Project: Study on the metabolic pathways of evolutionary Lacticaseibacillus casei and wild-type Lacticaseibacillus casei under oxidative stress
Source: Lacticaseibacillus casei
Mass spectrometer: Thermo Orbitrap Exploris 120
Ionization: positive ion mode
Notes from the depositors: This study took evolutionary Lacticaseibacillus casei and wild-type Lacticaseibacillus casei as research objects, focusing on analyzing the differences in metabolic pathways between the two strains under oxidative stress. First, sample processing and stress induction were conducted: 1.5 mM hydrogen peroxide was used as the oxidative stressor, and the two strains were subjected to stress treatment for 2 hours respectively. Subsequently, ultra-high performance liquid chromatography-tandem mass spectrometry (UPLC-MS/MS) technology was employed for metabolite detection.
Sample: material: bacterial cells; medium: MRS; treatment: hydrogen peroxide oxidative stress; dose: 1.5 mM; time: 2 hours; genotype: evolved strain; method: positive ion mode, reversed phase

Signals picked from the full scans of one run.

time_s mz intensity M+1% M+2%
64 331.234 2.5e6 - -
64 391.527 2.3e6 - -
64 290.135 2.3e6 - -
64 372.188 1.5e7 17 -
64 254.161 1.3e7 - -
64 300.144 6.3e6 - -
64 288.203 4.4e6 - -
64 286.151 4.2e6 - -
64 489.230 3.9e6 - -
64 422.214 3.1e6 - -
64 242.186 2.3e6 - -
65 259.092 1.5e7 14 -
65 318.166 1.2e7 13 -
65 348.177 6.1e6 - -
65 345.224 5.8e6 - -
65 327.166 5.8e6 - -
65 176.092 4.6e6 - -
65 320.182 4.5e6 - -
65 279.137 4.2e6 - -
65 542.257 3.7e6 30 -
65 317.218 3.3e6 - -
65 270.192 2.7e6 - -
65 558.251 2.2e6 - -
65 272.171 2.2e6 - -
65 304.150 1.4e7 - -
65 100.076 1.3e7 - -
65 299.171 1.0e7 30 -
65 402.198 9.9e6 17 -
65 428.261 8.8e6 21 -
65 209.128 8.3e6 14 -
65 98.512 8.2e6 - -
65 334.677 7.6e6 29 -
65 289.151 5.7e6 - -
65 388.183 5.0e6 19 -
65 329.193 4.7e6 - -
65 388.207 4.3e6 - -
65 270.156 3.7e6 - -
65 329.182 3.7e6 25 -
65 180.136 3.7e6 - -
65 159.113 3.3e6 - -
65 381.187 3.1e6 - -
65 351.176 2.9e6 - -
65 646.268 2.6e6 - -
65 374.240 2.2e6 - -
65 236.642 2.2e6 - -
65 577.246 1.4e7 25 -
65 290.171 1.1e7 14 -
65 107.599 1.0e7 - -
65 364.065 8.8e6 11 -
65 202.623 7.9e6 16 -
65 130.602 5.0e6 - -
65 181.126 3.3e6 - -
65 345.213 3.2e6 - -
65 84.081 2.9e6 - -
65 258.145 2.6e6 - -
65 171.076 2.5e6 - -
65 376.171 2.5e6 - -
65 278.664 2.4e6 - -
65 187.623 2.3e6 - -
65 746.313 2.3e6 72 -
65 631.269 2.3e6 - -
65 457.721 2.3e6 45 -
65 338.138 2.1e6 - -
66 243.097 1.4e7 12 -
66 414.198 1.2e7 19 -
66 276.155 1.2e7 12 12
66 345.177 9.1e6 13 -
66 422.250 7.9e6 22 -
66 357.177 7.4e6 17 -
66 277.147 7.2e6 21 -
66 311.124 7.2e6 18 -
66 479.223 3.4e6 - -
66 390.187 2.9e6 - -
66 599.278 2.5e6 - -
66 179.620 2.3e6 - -
66 434.717 5.9e6 47 -
66 225.087 2.4e6 - -
66 312.649 2.3e6 - -
66 406.206 9.7e6 44 -
66 450.712 3.4e6 - -
66 561.252 2.7e6 - -
66 374.192 2.2e6 - -
66 552.750 2.1e6 - -
66 152.057 1.3e7 - -
66 133.099 9.5e6 - -
66 355.197 4.4e6 - -
66 262.140 2.8e6 - -
66 494.235 2.1e6 - -
67 641.336 9.5e6 33 -
67 552.180 6.7e6 28 -
67 209.636 4.4e6 - -
67 495.266 3.6e6 - -
67 143.081 2.9e6 - -
67 129.102 1.2e7 - -
67 400.183 9.7e6 25 -
67 272.160 8.3e6 12 -
67 443.188 6.9e6 - -
67 406.172 6.4e6 - -
67 304.186 2.8e6 - -
67 80.049 2.2e6 - -
